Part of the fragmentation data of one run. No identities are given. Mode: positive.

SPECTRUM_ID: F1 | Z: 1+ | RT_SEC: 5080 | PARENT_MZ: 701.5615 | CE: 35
ion 267.3126: 4
ion 337.2520: 25
ion 338.3781: 9
ion 364.2908: 100
ion 365.3958: 38
ion 389.4185: 4
ion 390.3800: 3
ion 569.7399: 4
ion 575.5388: 4
ion 576.5143: 6
ion 609.6707: 2
ion 682.9174: 17
ion 683.6840: 10
ion 684.6116: 3
ion 692.6142: 2

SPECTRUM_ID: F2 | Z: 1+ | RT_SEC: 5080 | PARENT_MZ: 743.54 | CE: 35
ion 339.3155: 2
ion 497.3337: 2
ion 595.6726: 2
ion 601.9963: 41
ion 602.6017: 100
ion 648.6039: 3

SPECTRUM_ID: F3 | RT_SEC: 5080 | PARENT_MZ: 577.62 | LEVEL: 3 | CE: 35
ion 167.0992: 6
ion 182.8008: 3
ion 219.3950: 19
ion 221.0718: 7
ion 229.0755: 3
ion 237.1908: 36
ion 239.0867: 60
ion 247.2259: 18
ion 265.2842: 100
ion 267.0712: 22
ion 285.1776: 4
ion 293.4171: 5
ion 303.4701: 5
ion 313.4253: 2
ion 321.2343: 33
ion 341.5311: 7
ion 373.5015: 3
ion 391.6218: 4
ion 405.5132: 7
ion 502.7869: 6
ion 503.6957: 10
ion 541.8057: 4

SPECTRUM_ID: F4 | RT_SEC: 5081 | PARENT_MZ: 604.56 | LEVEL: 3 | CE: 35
ion 202.3901: 9
ion 247.1447: 12
ion 248.4796: 5
ion 263.6441: 22
ion 265.3860: 100
ion 266.2448: 62
ion 293.5622: 23
ion 337.3463: 11
ion 339.3500: 64
ion 340.2341: 4
ion 372.4672: 3
ion 374.6461: 10

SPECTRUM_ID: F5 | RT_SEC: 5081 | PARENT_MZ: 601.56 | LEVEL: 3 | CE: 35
ion 175.3932: 10
ion 189.1226: 35
ion 235.1371: 20
ion 247.0008: 17
ion 259.3522: 7
ion 261.2276: 11
ion 263.3059: 19
ion 265.3242: 100
ion 273.3082: 88
ion 283.2234: 10
ion 313.1082: 8
ion 319.5460: 19
ion 323.5574: 11
ion 335.5930: 18
ion 339.1225: 41
ion 405.6766: 24
ion 469.0861: 4
ion 499.6727: 16
ion 528.0440: 7

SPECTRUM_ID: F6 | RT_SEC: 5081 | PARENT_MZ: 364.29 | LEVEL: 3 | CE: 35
ion 266.4306: 100

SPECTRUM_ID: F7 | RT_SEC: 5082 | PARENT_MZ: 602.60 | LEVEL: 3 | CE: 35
ion 173.1296: 13
ion 179.2110: 11
ion 219.3908: 20
ion 245.5891: 19
ion 247.3863: 44
ion 258.9936: 32
ion 263.2267: 20
ion 264.2877: 39
ion 265.2514: 47
ion 266.2773: 30
ion 318.2498: 16
ion 320.1920: 10
ion 322.4152: 19
ion 339.1622: 100
ion 340.4713: 30
ion 512.5632: 19
ion 584.7938: 22

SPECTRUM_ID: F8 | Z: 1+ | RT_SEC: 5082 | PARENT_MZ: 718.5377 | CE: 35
ion 576.9302: 12
ion 577.5537: 100

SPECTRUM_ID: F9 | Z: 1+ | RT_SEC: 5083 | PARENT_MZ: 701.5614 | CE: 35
ion 300.2113: 5
ion 337.3711: 11
ion 364.2878: 100
ion 365.3958: 34
ion 367.0144: 3
ion 385.2004: 3
ion 433.0899: 2
ion 449.4278: 4
ion 455.9624: 2
ion 473.5471: 3
ion 560.4243: 12
ion 576.4672: 3
ion 578.5156: 3
ion 599.4471: 3
ion 652.3705: 3
ion 667.3178: 4
ion 671.7151: 5
ion 682.8094: 12
ion 683.6558: 44
ion 684.6447: 2

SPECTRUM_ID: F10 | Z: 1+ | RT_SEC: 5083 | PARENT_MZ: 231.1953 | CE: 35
ion 71.9762: 12
ion 132.0757: 6
ion 157.1035: 3
ion 161.0881: 2
ion 185.1275: 12
ion 213.1369: 100
ion 214.1459: 5

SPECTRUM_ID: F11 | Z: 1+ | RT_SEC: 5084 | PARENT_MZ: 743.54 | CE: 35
ion 601.5980: 31
ion 602.6469: 100
ion 696.9676: 2

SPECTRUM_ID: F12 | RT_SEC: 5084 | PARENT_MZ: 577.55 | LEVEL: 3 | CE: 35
ion 162.9824: 8
ion 165.0563: 26
ion 182.2410: 10
ion 219.2497: 21
ion 220.1785: 10
ion 223.2095: 10
ion 237.3393: 23
ion 238.9506: 48
ion 247.1765: 17
ion 263.4969: 6
ion 265.3693: 100
ion 266.9706: 11
ion 321.3254: 30
ion 339.5139: 7
ion 503.7569: 26

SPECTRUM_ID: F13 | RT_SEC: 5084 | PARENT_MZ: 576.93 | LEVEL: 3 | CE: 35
ion 165.1211: 3
ion 219.0211: 4
ion 221.3154: 7
ion 237.1859: 12
ion 239.0888: 21
ion 247.2690: 10
ion 249.0260: 6
ion 251.4845: 7
ion 264.2614: 6
ion 265.3564: 100
ion 266.9224: 8
ion 285.5048: 3
ion 295.0866: 3
ion 297.5386: 3
ion 321.2401: 18
ion 323.4603: 11
ion 363.3385: 4
ion 391.8194: 4
ion 466.9653: 3
ion 467.9595: 5
ion 485.4500: 15
ion 503.6532: 4

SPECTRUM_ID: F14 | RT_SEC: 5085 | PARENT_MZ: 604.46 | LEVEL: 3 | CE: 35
ion 179.1787: 11
ion 206.4209: 15
ion 214.1442: 17
ion 245.4951: 5
ion 247.2039: 31
ion 248.4045: 7
ion 263.4733: 9
ion 265.2985: 100
ion 266.3021: 83
ion 322.4567: 40
ion 323.4634: 7
ion 339.4111: 67
ion 340.4474: 16
ion 376.6914: 20
ion 382.5088: 14
ion 432.4541: 25
ion 494.6655: 17
ion 512.8255: 8
ion 530.7814: 21

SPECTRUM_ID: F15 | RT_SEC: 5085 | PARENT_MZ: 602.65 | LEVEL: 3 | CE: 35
ion 263.2602: 79
ion 266.4364: 17
ion 291.3904: 36
ion 317.4601: 19
ion 319.0935: 42
ion 320.4386: 18
ion 321.5199: 16
ion 339.9752: 27
ion 342.4389: 100

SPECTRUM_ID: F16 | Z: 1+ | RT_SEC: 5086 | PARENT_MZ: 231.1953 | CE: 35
ion 132.1092: 6
ion 185.1470: 6
ion 202.9808: 3
ion 213.1617: 100

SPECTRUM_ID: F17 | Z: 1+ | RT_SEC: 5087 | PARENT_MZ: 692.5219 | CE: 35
ion 551.4688: 100

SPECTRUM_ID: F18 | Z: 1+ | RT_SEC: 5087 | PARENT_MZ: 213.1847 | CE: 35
ion 163.0883: 25
ion 181.0675: 100
ion 195.1600: 2

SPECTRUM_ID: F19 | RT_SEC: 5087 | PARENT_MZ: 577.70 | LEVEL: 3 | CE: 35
ion 165.1861: 7
ion 167.2122: 6
ion 172.9661: 7
ion 177.2846: 18
ion 180.8670: 11
ion 205.4628: 5
ion 221.2606: 20
ion 225.2375: 6
ion 237.2535: 61
ion 239.1217: 53
ion 247.2962: 66
ion 265.2305: 100
ion 283.5089: 6
ion 293.1840: 14
ion 297.5074: 8
ion 303.2211: 12
ion 313.3415: 11
ion 314.3913: 4
ion 321.3546: 40
ion 325.4377: 3
ion 485.5128: 17
ion 503.7313: 43

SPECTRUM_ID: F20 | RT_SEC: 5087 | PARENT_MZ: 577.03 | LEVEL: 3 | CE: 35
ion 179.1082: 5
ion 181.1227: 3
ion 192.1860: 5
ion 204.7900: 6
ion 221.1043: 6
ion 237.1483: 33
ion 239.0647: 46
ion 245.2422: 12
ion 247.0293: 17
ion 248.8267: 6
ion 265.2873: 100
ion 266.4722: 3
ion 267.3677: 14
ion 275.4779: 3
ion 285.3386: 6
ion 313.1235: 20
ion 314.3435: 3
ion 320.9102: 4
ion 325.1171: 5
ion 341.5663: 9
ion 502.8889: 4
ion 503.5087: 32

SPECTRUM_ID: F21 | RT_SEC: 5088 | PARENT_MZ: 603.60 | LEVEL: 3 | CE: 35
ion 209.2012: 72
ion 216.3421: 20
ion 244.9581: 30
ion 247.3558: 13
ion 265.3279: 100
ion 323.3640: 13
ion 339.4250: 55

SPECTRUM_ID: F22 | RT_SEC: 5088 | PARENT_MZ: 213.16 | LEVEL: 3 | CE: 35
ion 162.9661: 11
ion 170.1097: 3
ion 181.0508: 100
ion 181.6921: 2
ion 185.0270: 14
ion 198.1896: 3

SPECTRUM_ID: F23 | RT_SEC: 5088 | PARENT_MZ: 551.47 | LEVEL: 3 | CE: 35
ion 211.0955: 15
ion 223.2153: 15
ion 239.2568: 100
ion 266.8263: 23
ion 284.7948: 6
ion 289.6977: 6

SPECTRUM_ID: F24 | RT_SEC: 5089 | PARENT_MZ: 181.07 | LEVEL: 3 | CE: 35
ion 80.9482: 5
ion 94.9051: 4
ion 96.9905: 3
ion 106.9750: 3
ion 109.0479: 3
ion 111.0031: 4
ion 121.0012: 2
ion 123.0924: 6
ion 125.0380: 5
ion 135.0898: 2
ion 163.1089: 100

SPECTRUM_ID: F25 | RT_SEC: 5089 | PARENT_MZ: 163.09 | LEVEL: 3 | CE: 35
ion 80.9716: 27
ion 82.9295: 4
ion 92.9801: 22
ion 94.9968: 24
ion 107.0600: 100
ion 121.0294: 52
ion 135.0172: 62

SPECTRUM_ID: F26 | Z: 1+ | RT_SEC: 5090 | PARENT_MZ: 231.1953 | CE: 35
ion 72.0723: 5
ion 132.0867: 3
ion 185.0100: 6
ion 213.0499: 100
ion 216.0737: 3
ion 218.9946: 2

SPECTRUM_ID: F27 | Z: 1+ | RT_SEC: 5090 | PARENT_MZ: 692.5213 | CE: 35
ion 551.0329: 21
ion 551.6479: 100

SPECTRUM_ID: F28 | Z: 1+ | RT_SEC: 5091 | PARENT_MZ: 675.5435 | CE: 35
ion 215.8650: 24
ion 289.9828: 12
ion 311.3764: 6
ion 383.3149: 23
ion 393.4074: 39
ion 395.4290: 10
ion 409.2903: 21
ion 507.7374: 16
ion 514.9252: 15
ion 522.7906: 25
ion 529.4883: 16
ion 559.8228: 34
ion 586.9247: 9
ion 588.5541: 11
ion 623.0947: 5
ion 626.9608: 18
ion 639.2863: 34
ion 657.5992: 100

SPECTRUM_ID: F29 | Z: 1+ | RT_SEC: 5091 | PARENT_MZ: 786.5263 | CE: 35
ion 317.1535: 2
ion 523.3220: 2
ion 601.4982: 100
ion 743.1765: 2

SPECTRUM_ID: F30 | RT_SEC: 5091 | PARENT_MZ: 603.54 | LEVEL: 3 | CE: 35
ion 177.4587: 6
ion 185.1439: 6
ion 191.1853: 3
ion 193.8837: 4
ion 201.2951: 4
ion 202.4657: 4
ion 224.3486: 10
ion 245.1726: 4
ion 246.1983: 2
ion 247.3633: 22
ion 265.3107: 100
ion 273.3351: 5
ion 303.5302: 5
ion 321.2094: 19
ion 339.3815: 59
ion 347.1954: 5
ion 348.4042: 3
ion 445.5715: 2
ion 515.2762: 3
ion 529.3997: 18
ion 530.1619: 4
ion 539.7939: 2

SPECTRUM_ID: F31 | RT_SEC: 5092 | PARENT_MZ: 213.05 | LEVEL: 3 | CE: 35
ion 152.8880: 10
ion 163.0547: 37
ion 167.3087: 10
ion 181.1375: 100
ion 184.8354: 6

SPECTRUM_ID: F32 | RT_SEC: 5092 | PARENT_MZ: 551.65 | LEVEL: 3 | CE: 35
ion 211.1587: 50
ion 221.1581: 44
ion 229.5449: 9
ion 239.2267: 100
ion 266.8602: 29
ion 297.3508: 11
ion 313.5673: 4
ion 323.7792: 12

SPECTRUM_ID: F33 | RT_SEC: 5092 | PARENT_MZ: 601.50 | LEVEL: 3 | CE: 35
ion 170.1392: 43
ion 245.1421: 79
ion 263.3868: 17
ion 265.2776: 100
ion 287.0727: 55
ion 313.3971: 21
ion 315.3618: 23
ion 317.5083: 40
ion 339.4694: 22
ion 341.6498: 50

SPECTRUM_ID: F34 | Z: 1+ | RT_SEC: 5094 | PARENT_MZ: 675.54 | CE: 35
ion 351.0967: 9
ion 417.2847: 6
ion 495.2757: 10
ion 547.4584: 31
ion 550.6030: 33
ion 633.5007: 9
ion 639.4282: 9
ion 640.3537: 4
ion 657.4202: 100

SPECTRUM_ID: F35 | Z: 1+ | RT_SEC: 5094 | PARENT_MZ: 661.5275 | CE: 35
ion 183.9911: 29
ion 256.0288: 26
ion 307.0823: 7
ion 345.3550: 10
ion 383.2825: 3
ion 443.3618: 15
ion 453.1131: 7
ion 459.0512: 8
ion 461.0354: 6
ion 467.8649: 9
ion 473.8271: 8
ion 496.5338: 11
ion 510.9137: 12
ion 516.6020: 23
ion 549.9075: 7
ion 551.5207: 4
ion 579.5823: 4
ion 580.2748: 7
ion 599.6078: 8
ion 643.4304: 100
ion 645.1910: 19

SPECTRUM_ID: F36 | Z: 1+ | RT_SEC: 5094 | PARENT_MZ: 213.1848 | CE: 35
ion 163.0643: 23
ion 181.0532: 100

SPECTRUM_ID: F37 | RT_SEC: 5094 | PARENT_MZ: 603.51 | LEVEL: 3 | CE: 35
ion 189.1797: 17
ion 201.0825: 3
ion 209.2645: 9
ion 223.1498: 12
ion 247.3639: 100
ion 265.2209: 52
ion 285.4636: 8
ion 330.7113: 5
ion 337.3732: 7
ion 339.3769: 54
ion 528.9818: 5
ion 529.7364: 15

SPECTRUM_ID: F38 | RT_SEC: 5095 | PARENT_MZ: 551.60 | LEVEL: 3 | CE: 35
ion 211.2076: 22
ion 238.7801: 55
ion 239.3932: 100
ion 249.3818: 20
ion 267.0717: 77
ion 495.7007: 32

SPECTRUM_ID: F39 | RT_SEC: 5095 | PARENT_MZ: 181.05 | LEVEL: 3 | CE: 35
ion 80.9920: 2
ion 94.9308: 3
ion 97.0102: 4
ion 107.0629: 5
ion 109.0073: 6
ion 110.9812: 6
ion 121.0639: 4
ion 123.1472: 5
ion 124.9811: 4
ion 135.0201: 3
ion 139.0255: 3
ion 163.1124: 100

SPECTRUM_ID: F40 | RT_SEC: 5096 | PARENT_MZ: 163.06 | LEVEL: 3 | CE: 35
ion 69.0112: 3
ion 81.0185: 23
ion 83.1685: 4
ion 92.8942: 30
ion 94.9623: 24
ion 107.0219: 100
ion 120.9855: 70
ion 133.1112: 4
ion 135.0533: 73

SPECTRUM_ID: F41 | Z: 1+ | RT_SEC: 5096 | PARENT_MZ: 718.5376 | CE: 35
ion 577.5276: 65
ion 578.5983: 100

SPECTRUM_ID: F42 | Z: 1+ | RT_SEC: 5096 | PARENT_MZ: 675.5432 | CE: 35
ion 221.8983: 6
ion 311.2998: 5
ion 315.3120: 4
ion 363.3206: 4
ion 413.4027: 4
ion 453.6576: 9
ion 463.3607: 12
ion 493.5279: 21
ion 518.3184: 38
ion 532.0723: 8
ion 535.2589: 5
ion 538.3156: 10
ion 543.4274: 8
ion 558.4766: 17
ion 570.9746: 8
ion 587.9365: 11
ion 657.4316: 100

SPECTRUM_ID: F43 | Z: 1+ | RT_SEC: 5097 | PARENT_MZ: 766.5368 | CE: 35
ion 341.1893: 11
ion 601.4055: 5
ion 620.7840: 3
ion 625.5283: 100
ion 730.6926: 2

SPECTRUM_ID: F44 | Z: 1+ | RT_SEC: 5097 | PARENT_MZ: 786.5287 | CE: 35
ion 601.5204: 100
ion 750.6595: 5
ion 768.8356: 3

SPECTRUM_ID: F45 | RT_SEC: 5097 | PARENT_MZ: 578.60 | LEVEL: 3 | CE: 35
ion 162.9420: 6
ion 165.1299: 8
ion 179.3394: 6
ion 195.2150: 6
ion 221.3484: 9
ion 237.2720: 44
ion 238.0909: 23
ion 239.2241: 83
ion 240.2787: 8
ion 247.1612: 23
ion 265.3439: 100
ion 266.2247: 14
ion 267.3078: 39
ion 268.0177: 13
ion 297.3772: 8
ion 303.3645: 11
ion 313.2388: 20
ion 321.4630: 19
ion 322.3530: 6
ion 323.6160: 7
ion 503.6852: 48
ion 521.5710: 12

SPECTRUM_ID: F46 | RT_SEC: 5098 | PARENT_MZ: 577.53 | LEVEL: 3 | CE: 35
ion 195.4396: 17
ion 219.2653: 25
ion 221.2492: 22
ion 237.3237: 37
ion 239.1523: 41
ion 265.2935: 100
ion 267.4969: 16
ion 313.3235: 23
ion 321.3819: 70
ion 355.2725: 13
ion 403.6339: 10
ion 503.4257: 21
ion 521.7463: 13

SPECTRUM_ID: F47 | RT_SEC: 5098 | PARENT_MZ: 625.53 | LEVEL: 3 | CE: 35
ion 219.1570: 2
ion 223.0836: 3
ion 238.8470: 6
ion 265.0952: 5
ion 339.4418: 5
ion 341.4148: 100
ion 477.9387: 5
ion 551.4130: 5

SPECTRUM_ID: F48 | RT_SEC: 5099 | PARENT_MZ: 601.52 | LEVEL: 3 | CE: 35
ion 186.7283: 21
ion 263.0701: 12
ion 301.1499: 100
ion 319.1850: 21
ion 341.4738: 8
ion 461.5847: 14
ion 464.5310: 19
ion 568.2897: 43

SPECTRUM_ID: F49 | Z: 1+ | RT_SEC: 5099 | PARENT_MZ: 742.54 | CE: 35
ion 601.5115: 100

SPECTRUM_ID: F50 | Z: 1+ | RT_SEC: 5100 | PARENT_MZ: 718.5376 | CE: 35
ion 577.5333: 100
ion 578.5573: 45

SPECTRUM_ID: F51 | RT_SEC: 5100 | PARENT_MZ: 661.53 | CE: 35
ion 346.1860: 21
ion 379.3989: 27
ion 441.4464: 22
ion 517.4206: 12
ion 573.4842: 52
ion 603.4285: 11
ion 625.6644: 26
ion 643.3854: 100
ion 644.5541: 11

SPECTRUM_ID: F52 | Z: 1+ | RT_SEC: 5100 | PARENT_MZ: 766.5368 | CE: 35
ion 625.0095: 10
ion 625.6470: 100
ion 723.4633: 6

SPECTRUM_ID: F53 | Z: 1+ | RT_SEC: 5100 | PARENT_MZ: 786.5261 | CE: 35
ion 601.4764: 100
ion 769.2958: 2

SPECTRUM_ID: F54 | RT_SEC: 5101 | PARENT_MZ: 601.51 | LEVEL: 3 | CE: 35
ion 173.2326: 6
ion 199.4862: 6
ion 201.2473: 14
ion 219.3209: 22
ion 241.2950: 8
ion 245.1148: 25
ion 249.4220: 15
ion 251.2951: 26
ion 263.4078: 100
ion 265.4141: 25
ion 278.9563: 5
ion 303.4594: 21
ion 317.5263: 22
ion 319.5501: 18
ion 335.4728: 16
ion 339.4539: 19
ion 373.0814: 3
ion 467.8126: 8
ion 509.5490: 8
ion 527.6041: 31
ion 545.9609: 16

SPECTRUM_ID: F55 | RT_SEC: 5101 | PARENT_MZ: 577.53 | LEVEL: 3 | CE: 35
ion 183.3880: 16
ion 189.2015: 3
ion 219.2523: 21
ion 239.2615: 17
ion 247.1938: 30
ion 265.3059: 100
ion 267.4507: 15
ion 292.9734: 5
ion 294.8706: 17
ion 296.7688: 5
ion 503.5490: 22

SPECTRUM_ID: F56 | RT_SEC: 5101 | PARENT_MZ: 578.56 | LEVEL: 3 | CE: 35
ion 163.0094: 15
ion 191.0468: 7
ion 192.9753: 8
ion 195.9373: 6
ion 205.2753: 8
ion 209.3606: 9
ion 210.3771: 10
ion 215.2733: 7
ion 219.4634: 7
ion 237.2706: 98
ion 239.2463: 44
ion 247.2783: 12
ion 265.3380: 100
ion 267.2022: 20
ion 294.2955: 12
ion 321.5043: 13
ion 417.4348: 11
ion 457.6113: 25
ion 486.4385: 16
ion 503.4728: 55
ion 504.9591: 14
ion 522.1669: 26

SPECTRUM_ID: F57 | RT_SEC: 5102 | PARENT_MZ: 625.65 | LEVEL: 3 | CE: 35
ion 186.9281: 2
ion 201.2516: 3
ion 203.2977: 6
ion 215.3917: 3
ion 239.3039: 3
ion 257.0374: 6
ion 289.3749: 3
ion 295.4758: 3
ion 313.2073: 10
ion 339.4115: 9
ion 341.4080: 100
ion 533.7398: 2

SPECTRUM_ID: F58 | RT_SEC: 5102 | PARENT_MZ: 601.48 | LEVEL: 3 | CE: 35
ion 189.2358: 20
ion 203.3152: 9
ion 209.0416: 41
ion 241.1977: 26
ion 242.9455: 23
ion 245.4518: 25
ion 263.3082: 100
ion 319.3144: 36
ion 321.7618: 15
ion 323.3453: 22
ion 339.3365: 15
ion 341.6658: 8
ion 373.6091: 12

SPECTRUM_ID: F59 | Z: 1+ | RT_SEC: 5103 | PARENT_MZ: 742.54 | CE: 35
ion 496.5370: 4
ion 601.5122: 100

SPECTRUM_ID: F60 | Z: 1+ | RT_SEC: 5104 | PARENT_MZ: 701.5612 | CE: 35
ion 245.2327: 3
ion 362.2867: 4
ion 364.2969: 100
ion 365.4035: 47
ion 432.7683: 14
ion 460.4988: 2
ion 498.0993: 3
ion 552.3859: 3
ion 575.7023: 3
ion 624.4551: 21
ion 627.2281: 7
ion 656.1114: 17
ion 682.7845: 3
ion 683.6251: 23
ion 684.2474: 5

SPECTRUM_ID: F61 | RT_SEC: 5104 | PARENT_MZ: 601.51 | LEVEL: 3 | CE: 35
ion 178.9600: 22
ion 183.3245: 14
ion 201.0172: 10
ion 221.1713: 26
ion 243.2541: 10
ion 245.0866: 14
ion 247.4821: 10
ion 263.0310: 15
ion 265.3855: 73
ion 271.3112: 25
ion 281.0462: 9
ion 282.8826: 100
ion 317.4999: 36
ion 319.4302: 29
ion 321.4991: 22
ion 339.1995: 68
ion 341.4099: 23
ion 491.9313: 37
ion 551.4868: 25

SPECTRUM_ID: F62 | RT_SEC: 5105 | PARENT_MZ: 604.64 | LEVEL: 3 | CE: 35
ion 173.5127: 10
ion 206.1634: 11
ion 215.1990: 6
ion 246.8053: 13
ion 247.6166: 18
ion 265.4007: 100
ion 266.3621: 53
ion 321.2816: 25
ion 323.3207: 5
ion 339.3351: 32
ion 340.2969: 36
ion 368.4182: 6
ion 530.5985: 6

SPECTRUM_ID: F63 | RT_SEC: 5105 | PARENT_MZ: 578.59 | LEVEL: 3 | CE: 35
ion 192.3774: 16
ion 219.3764: 8
ion 222.2627: 19
ion 237.0771: 44
ion 238.2845: 63
ion 239.1464: 42
ion 242.7473: 12
ion 247.2059: 8
ion 248.1202: 37
ion 249.2350: 11
ion 265.1729: 74
ion 267.1852: 63
ion 307.0432: 18
ion 314.2790: 5
ion 321.4597: 45
ion 322.1890: 19
ion 503.7319: 100
ion 504.5558: 20
ion 559.5722: 19

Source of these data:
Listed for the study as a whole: food metagenome, blank sample
Instrument: LTQ-FT (Thermo Fisher Scientific)
Run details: food: Cheeses (processed); organism: food metagenome
Dataset: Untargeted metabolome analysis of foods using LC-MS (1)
